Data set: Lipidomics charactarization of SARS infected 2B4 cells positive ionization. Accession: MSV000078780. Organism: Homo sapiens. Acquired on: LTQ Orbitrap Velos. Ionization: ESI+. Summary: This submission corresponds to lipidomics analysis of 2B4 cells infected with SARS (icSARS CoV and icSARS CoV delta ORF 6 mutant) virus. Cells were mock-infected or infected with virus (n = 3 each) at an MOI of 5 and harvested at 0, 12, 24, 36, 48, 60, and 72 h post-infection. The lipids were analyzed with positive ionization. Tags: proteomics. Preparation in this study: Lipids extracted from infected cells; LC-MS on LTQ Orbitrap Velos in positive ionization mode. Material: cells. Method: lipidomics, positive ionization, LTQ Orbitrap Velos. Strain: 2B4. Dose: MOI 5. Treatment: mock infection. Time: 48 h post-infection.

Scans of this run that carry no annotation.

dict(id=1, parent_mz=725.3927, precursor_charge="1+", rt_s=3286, masses=[333.3206, 339.9814, 351.3431, 364.2665, 365.3505, 368.4399, 706.1793, 707.6969, 708.3955], heights=[26, 20, 100, 2, 1, 1, 1, 8, 52])

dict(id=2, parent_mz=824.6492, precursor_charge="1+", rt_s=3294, masses=[184.0245, 185.0325, 625.5739, 639.5885, 643.6636, 644.6648, 661.6812, 683.6512, 764.6508, 765.5826], heights=[100, 4, 3, 3, 10, 4, 4, 70, 5, 5])

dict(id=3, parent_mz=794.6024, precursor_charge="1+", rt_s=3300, masses=[184.0219, 184.8537, 406.3219, 526.4064, 613.7197, 614.7388, 653.5872, 654.3251, 735.5880, 776.6475], heights=[100, 4, 7, 5, 4, 4, 94, 4, 23, 4])

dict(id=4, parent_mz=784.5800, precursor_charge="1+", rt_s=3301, masses=[184.0264, 392.2956, 393.2983, 394.3113, 421.3452, 604.6105, 643.6346, 724.5800, 725.5676, 766.7057], heights=[100, 16, 18, 8, 11, 9, 35, 24, 46, 26])

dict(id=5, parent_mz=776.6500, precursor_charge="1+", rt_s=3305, masses=[183.9956, 184.9881, 385.2580, 390.2381, 392.2835, 591.5723, 634.6755, 635.6342, 652.6328, 758.5749], heights=[64, 15, 34, 16, 100, 18, 11, 82, 11, 18])

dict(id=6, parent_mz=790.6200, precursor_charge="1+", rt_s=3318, masses=[184.0127, 184.9956, 185.9809, 605.5956, 649.5516, 731.5500, 747.5594], heights=[90, 11, 3, 100, 10, 3, 3])

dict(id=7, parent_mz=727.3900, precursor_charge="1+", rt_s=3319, masses=[351.3460, 352.3507, 353.3820, 363.2670, 364.3289, 365.2679, 668.6687, 671.6536, 709.6816, 710.4891], heights=[70, 25, 43, 11, 35, 19, 100, 15, 45, 69])

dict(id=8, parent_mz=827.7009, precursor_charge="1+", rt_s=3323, masses=[184.0318, 185.0381, 627.5797, 628.5939, 684.6718, 685.6837, 686.6590, 767.6141, 768.6877, 809.7390], heights=[100, 4, 2, 22, 5, 7, 50, 1, 2, 19])

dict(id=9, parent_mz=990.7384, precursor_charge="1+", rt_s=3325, masses=[648.8900, 719.6935, 740.6405, 842.2496, 854.5829, 855.6371, 934.7682, 955.8906, 972.7360, 973.5793], heights=[18, 13, 18, 14, 18, 23, 18, 30, 100, 44])

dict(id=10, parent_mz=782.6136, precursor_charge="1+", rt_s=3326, masses=[95.0851, 146.9810, 184.0724, 264.2672, 363.2875, 391.3186, 392.2900, 420.3210, 577.5161, 599.4978], heights=[3, 11, 100, 3, 11, 13, 3, 3, 4, 7])

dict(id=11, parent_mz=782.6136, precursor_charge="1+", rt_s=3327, masses=[183.9990, 363.2745, 391.3306, 392.2870, 420.3254, 599.5527, 602.6239, 641.6159, 723.5161, 764.6462], heights=[61, 20, 35, 95, 87, 19, 10, 31, 100, 25])

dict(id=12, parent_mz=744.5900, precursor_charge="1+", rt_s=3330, masses=[184.0022, 339.2615, 353.3030, 378.2631, 392.2864, 406.3073, 420.3275, 504.3568, 603.5858, 726.5994], heights=[100, 6, 3, 7, 13, 23, 7, 7, 100, 7])

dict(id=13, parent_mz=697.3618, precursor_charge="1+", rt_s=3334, masses=[305.2665, 311.3216, 323.3083, 339.9792, 573.5154, 599.5988, 641.5809, 678.9364, 679.7309, 680.4019], heights=[18, 7, 100, 21, 11, 6, 37, 7, 68, 76])

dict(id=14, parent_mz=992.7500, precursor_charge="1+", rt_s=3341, masses=[580.5710, 648.7095, 663.6549, 668.7630, 856.6180, 857.7516, 891.7532, 907.5012, 974.7920, 975.8691], heights=[19, 17, 19, 22, 100, 23, 21, 17, 73, 72])

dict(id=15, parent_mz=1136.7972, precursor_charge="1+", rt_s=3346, masses=[632.6949, 650.7106, 794.7577, 812.8505, 956.8285, 974.8784, 1102.0840, 1106.1266, 1118.8628, 1119.8103], heights=[40, 6, 4, 4, 12, 9, 2, 2, 100, 3])

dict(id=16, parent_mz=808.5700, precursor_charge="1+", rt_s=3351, masses=[184.0006, 389.2856, 392.2802, 417.3312, 420.3029, 628.6184, 646.6577, 667.6289, 749.5344, 790.6546], heights=[52, 33, 67, 34, 100, 17, 8, 31, 29, 24])

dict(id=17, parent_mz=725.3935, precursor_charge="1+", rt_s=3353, masses=[333.3456, 339.9843, 351.3513, 361.2644, 362.2815, 364.2384, 365.2516, 666.5115, 707.6878, 708.4221], heights=[24, 20, 100, 14, 20, 58, 50, 25, 29, 48])

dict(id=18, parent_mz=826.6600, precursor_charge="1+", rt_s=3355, masses=[184.0142, 627.5618, 641.5882, 683.6602, 684.7394, 685.6413, 767.5906, 768.5804, 808.6495, 826.6684], heights=[99, 100, 5, 3, 7, 98, 6, 3, 5, 5])

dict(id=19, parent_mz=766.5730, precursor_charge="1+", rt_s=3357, masses=[184.0231, 378.3075, 406.3369, 526.3585, 586.6221, 625.5822, 707.5648, 723.5764, 748.6430, 749.5898], heights=[47, 5, 8, 5, 4, 100, 17, 4, 4, 3])

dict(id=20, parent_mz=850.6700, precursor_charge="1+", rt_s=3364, masses=[184.0184, 551.5615, 577.6193, 651.5630, 709.6313, 710.3177, 782.6035, 790.6428, 791.6380, 833.6700], heights=[46, 5, 8, 13, 100, 5, 4, 16, 15, 3])

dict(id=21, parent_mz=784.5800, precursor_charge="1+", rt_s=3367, masses=[184.0023, 339.2606, 390.2699, 395.3465, 418.2914, 446.3294, 643.5932, 724.5611, 725.5330, 766.6429], heights=[100, 12, 40, 15, 17, 72, 36, 27, 51, 21])

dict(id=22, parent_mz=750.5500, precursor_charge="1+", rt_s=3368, masses=[184.0183, 184.9837, 359.2521, 361.2632, 364.2654, 387.2867, 390.2874, 392.2900, 609.5487, 732.5809], heights=[29, 10, 10, 20, 100, 51, 79, 38, 17, 34])

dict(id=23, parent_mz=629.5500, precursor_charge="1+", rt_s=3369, masses=[264.2341, 265.2253, 271.2017, 289.2013, 341.2989, 342.2735, 343.2913, 345.2575, 611.5936, 612.5928], heights=[51, 13, 10, 7, 100, 44, 24, 26, 11, 8])

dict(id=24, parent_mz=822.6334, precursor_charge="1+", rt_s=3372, masses=[184.0278, 460.4376, 549.5111, 551.6023, 642.6601, 660.6807, 681.6321, 763.6116, 764.6246, 804.5361], heights=[100, 11, 11, 12, 25, 15, 69, 55, 27, 11])

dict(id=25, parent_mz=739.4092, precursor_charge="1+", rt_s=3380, masses=[265.2299, 340.0027, 347.3357, 365.3470, 378.2462, 379.3470, 603.5534, 683.5455, 721.6962, 722.4123], heights=[5, 19, 28, 100, 7, 6, 7, 6, 10, 43])

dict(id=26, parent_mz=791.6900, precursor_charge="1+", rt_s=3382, masses=[184.0341, 185.0348, 186.0179, 605.6524, 606.6285, 650.6600, 732.5723, 748.5599, 772.6733, 773.7200], heights=[77, 21, 8, 10, 100, 10, 2, 3, 1, 8])

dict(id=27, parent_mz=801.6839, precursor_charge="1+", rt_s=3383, masses=[184.0171, 185.0173, 603.6230, 661.6486, 743.4446, 759.5823, 783.7411, 784.7203], heights=[100, 11, 1, 3, 1, 4, 6, 13])

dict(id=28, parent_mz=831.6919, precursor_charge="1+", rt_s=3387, masses=[183.9993, 184.8932, 668.7089, 669.7044, 705.6094, 772.5760, 773.6348, 787.6023, 788.5698, 813.7150], heights=[100, 3, 4, 22, 2, 5, 5, 3, 6, 36])

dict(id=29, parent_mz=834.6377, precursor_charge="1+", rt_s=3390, masses=[184.0312, 361.2595, 420.3268, 449.3693, 474.3819, 475.0183, 649.5721, 693.6684, 747.5269, 816.6946], heights=[6, 14, 2, 2, 100, 5, 1, 5, 2, 11])

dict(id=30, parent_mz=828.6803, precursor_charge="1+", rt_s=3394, masses=[184.0342, 184.9399, 629.5949, 643.5921, 666.6971, 687.6744, 768.5974, 769.5538, 785.6859, 810.7448], heights=[100, 6, 13, 2, 22, 8, 3, 7, 2, 5])
